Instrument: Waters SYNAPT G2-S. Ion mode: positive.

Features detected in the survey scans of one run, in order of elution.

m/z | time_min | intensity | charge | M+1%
628.830 | 14.08 | 3.2e2 | - | -
523.469 | 14.08 | 3.2e2 | - | -
261.125 | 14.08 | 2.6e2 | - | -
863.662 | 14.08 | 2.5e2 | - | -
592.496 | 14.11 | 3.6e2 | - | -
277.215 | 14.11 | 3.0e2 | - | -
282.275 | 14.11 | 2.9e2 | - | -
136.062 | 14.11 | 2.8e2 | - | -
908.630 | 14.11 | 2.7e2 | - | -
607.488 | 14.11 | 2.6e2 | - | -
469.349 | 14.14 | 3.5e2 | - | -
443.335 | 14.14 | 3.5e2 | - | -
628.891 | 14.20 | 3.7e2 | - | -
724.602 | 14.20 | 3.5e2 | - | -
945.475 | 14.20 | 3.5e2 | - | -
897.538 | 14.20 | 3.4e2 | - | -
788.597 | 14.20 | 3.3e2 | - | -
57.076 | 14.20 | 3.2e2 | - | -
835.633 | 14.20 | 2.6e2 | - | -
871.740 | 14.23 | 3.8e2 | - | -
948.501 | 14.23 | 3.6e2 | - | -
747.489 | 14.23 | 3.6e2 | - | -
910.591 | 14.23 | 3.1e2 | - | -
236.166 | 14.23 | 2.7e2 | - | -
281.245 | 14.27 | 3.4e2 | - | -
953.735 | 14.27 | 3.1e2 | - | -
952.795 | 14.27 | 2.9e2 | - | -
993.763 | 14.27 | 2.3e2 | - | -
629.639 | 14.30 | 3.7e2 | - | -
853.716 | 14.30 | 2.4e2 | - | -
540.444 | 14.30 | 2.2e2 | - | -
584.472 | 14.37 | 3.1e2 | - | -
628.753 | 14.46 | 2.5e2 | - | -
124.024 | 14.49 | 2.6e2 | - | -
